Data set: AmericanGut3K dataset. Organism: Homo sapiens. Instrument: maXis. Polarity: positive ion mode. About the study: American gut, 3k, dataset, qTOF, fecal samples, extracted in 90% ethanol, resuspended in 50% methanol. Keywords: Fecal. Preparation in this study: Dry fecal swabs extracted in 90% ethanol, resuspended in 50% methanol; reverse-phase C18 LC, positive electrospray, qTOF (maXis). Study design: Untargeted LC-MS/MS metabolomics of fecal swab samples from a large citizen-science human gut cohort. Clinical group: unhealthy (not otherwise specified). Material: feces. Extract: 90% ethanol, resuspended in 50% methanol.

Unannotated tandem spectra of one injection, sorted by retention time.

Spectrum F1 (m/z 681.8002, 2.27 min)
274.091/10000
292.102/5493
204.086/3762
399.186/2222
186.075/1991
167.034/1787
197.043/1483
126.054/1410
275.093/1261
138.055/1122
201.125/1122
495.182/1043
121.027/1036
179.037/1005

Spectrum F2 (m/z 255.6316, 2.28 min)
239.149/10000
89.058/2930
133.085/2396
116.068/1375
127.039/817
177.111/683
110.069/637
195.120/474
251.150/474
240.149/441

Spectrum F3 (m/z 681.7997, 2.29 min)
274.090/10000
292.103/4924
204.086/2240
167.035/1372
229.117/1087
186.077/994
197.043/938
275.096/924
126.053/914
399.190/816
144.065/733
121.029/719
214.070/715
488.271/698

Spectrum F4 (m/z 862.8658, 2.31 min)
274.091/10000
292.102/7725
777.393/1672
569.293/1515
275.097/1372
293.104/1368
391.201/1327
167.033/1316
171.111/1270
197.045/1073
454.153/864
470.227/842
256.081/823
587.303/790

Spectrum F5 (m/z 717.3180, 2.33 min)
274.091/10000
292.102/5044
204.086/3015
495.180/1555
275.095/1350
167.034/1210
186.075/1119
126.054/1086
197.044/1078
587.302/916
657.235/911
470.224/847
171.113/804
569.294/778

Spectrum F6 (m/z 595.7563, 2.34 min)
274.093/10000
534.276/6567
292.104/3835
189.087/2213
204.085/2167
366.144/1448
593.272/1279
219.136/1202
229.118/1194
535.278/1118
186.074/1103
256.079/1080
201.124/988
275.096/980

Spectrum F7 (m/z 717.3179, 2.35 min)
274.092/10000
292.102/6562
204.087/2815
275.094/1708
495.181/1605
197.044/1467
167.033/1226
293.108/1050
657.237/1028
171.113/1002
126.054/931
186.075/917
470.223/850
488.232/718

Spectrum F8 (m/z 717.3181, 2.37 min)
274.092/10000
292.101/7207
204.084/3347
167.032/2083
293.100/1570
275.094/1382
495.181/1372
452.225/1254
490.742/1254
126.053/1066
488.235/1057
186.075/1007
569.295/977
496.186/967

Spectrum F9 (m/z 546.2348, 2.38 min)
344.181/10000
546.240/9531
227.102/3872
199.108/2551
345.184/2205
229.117/1583
528.229/1247
429.160/928
247.128/523
175.071/516
183.112/473
228.108/463
411.148/451
282.107/425

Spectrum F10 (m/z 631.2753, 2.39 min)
274.092/10000
605.314/6978
292.098/4595
121.028/2800
606.319/2776
629.268/2310
126.056/2040
196.060/1843
275.094/1744
197.044/1720
628.266/1696
151.042/1647
204.091/1597
215.059/1572

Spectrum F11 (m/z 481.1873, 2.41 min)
481.188/10000
305.157/9604
306.161/1920

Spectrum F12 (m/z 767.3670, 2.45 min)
621.312/10000
767.366/8228
233.151/4272
186.084/4265
622.312/3857
418.232/3359
126.055/2452
204.087/2452
287.136/2227
400.219/2189
389.168/1858
215.139/1406
419.230/1236
401.199/1132

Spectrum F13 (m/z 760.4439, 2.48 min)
478.275/10000
394.234/4053
230.139/2058
479.278/1855
424.244/1565
460.264/1157
212.128/1149
442.258/925
395.233/654
277.190/618
325.214/557
406.235/536
217.118/534
305.187/497

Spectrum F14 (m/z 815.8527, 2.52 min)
274.092/10000
292.103/6523
204.084/5464
589.280/2291
459.245/2278
197.045/2201
589.776/1710
734.828/1558
275.095/1436
126.053/1404
256.082/1315
181.096/1305
657.235/1278
148.062/1273

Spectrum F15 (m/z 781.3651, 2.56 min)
274.092/10000
292.103/4583
204.086/4568
495.176/2107
554.791/1815
657.227/1759
186.074/1704
197.046/1648
173.129/1335
329.182/1203
366.137/1127
457.221/1127
126.052/1057
121.028/1036

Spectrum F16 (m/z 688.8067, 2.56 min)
274.090/10000
360.210/5459
523.759/5024
292.102/4395
524.252/2971
205.096/2556
327.197/2433
363.165/2264
217.117/2074
159.092/1771
275.101/1749
204.084/1715
126.055/1603
188.066/1525

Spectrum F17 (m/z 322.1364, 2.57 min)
322.135/10000
133.084/1511
89.060/1270
315.158/1174
245.128/997
320.196/788
305.149/723
305.829/611
120.070/579
84.045/547
244.092/515
144.105/450
158.092/450
85.084/434

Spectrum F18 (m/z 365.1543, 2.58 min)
365.157/10000
363.164/1118
251.078/266
321.122/256
277.099/236
188.076/188
206.096/137
233.069/132
118.089/129
189.066/122
145.018/119
187.143/117
133.082/109
303.111/109

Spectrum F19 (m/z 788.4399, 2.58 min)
462.245/10000
378.203/4238
463.247/2457
235.143/2307
283.166/2124
263.138/1864
188.091/1586
444.235/1351
464.257/1283
379.210/1055
408.214/1000
265.156/977
311.159/944
327.202/751

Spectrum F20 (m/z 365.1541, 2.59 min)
365.157/10000
363.162/8345
305.157/778

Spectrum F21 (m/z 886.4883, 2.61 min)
217.118/10000
560.292/7749
231.097/2123
561.292/1823
203.103/1259
218.120/1103
344.184/980
330.201/747
562.301/483

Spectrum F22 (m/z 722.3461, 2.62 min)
722.345/10000
704.336/8022
217.117/7793
705.337/2996
668.313/2856
339.119/2020
452.203/1993
357.129/1688
281.115/1393
488.223/1335
311.124/1287
638.302/1154
375.138/1075
330.204/1062

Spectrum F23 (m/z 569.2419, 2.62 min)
393.209/10000
569.242/6777
394.214/1489
245.186/1091
323.197/488
395.213/459

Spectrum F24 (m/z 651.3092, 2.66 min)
651.310/10000
633.298/6377
597.276/6348
279.133/3860
216.122/3818
567.269/3640
598.280/2021
337.140/1763
243.134/1713
309.144/1698
307.128/1658
436.173/1538
180.103/1508
615.288/1503

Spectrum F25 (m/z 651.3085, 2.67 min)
651.309/10000
597.281/6499
633.297/5010
216.123/3589
567.265/3159
279.134/2869
598.279/2048
307.127/1598
579.266/1598
337.139/1525
615.288/1432
489.257/1359
309.146/1338
634.312/1301

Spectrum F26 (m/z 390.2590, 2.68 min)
371.227/10000
133.085/3960
89.059/3542
372.231/2463
177.111/1995
388.253/1617
205.091/593
221.138/554
373.233/475

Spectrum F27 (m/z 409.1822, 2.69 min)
409.183/10000
371.217/6167
323.196/5840
230.138/4199
389.227/3848
407.238/3250
372.221/1493
353.206/1335
86.095/1207
164.107/1163
324.199/1094
212.129/1066
390.230/1060
245.185/992

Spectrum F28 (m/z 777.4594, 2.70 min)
407.238/10000
323.196/3816
371.219/3796
389.228/2437
408.242/2418
230.138/1592
324.199/706
372.222/698
353.207/690
245.185/619
212.129/572
210.112/503
409.243/469
164.106/404

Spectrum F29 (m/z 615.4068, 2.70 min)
245.185/10000
371.226/4314
86.096/1890
246.189/1366
615.407/1134
372.229/999
437.236/997
613.268/677
89.058/558
132.102/419

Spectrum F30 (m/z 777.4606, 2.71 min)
407.238/10000
323.195/4187
371.219/3137
408.241/2620
389.228/2202
324.199/1118
230.138/948
245.185/702
372.221/692
353.205/665
366.138/518
210.113/473
204.085/470
409.238/466
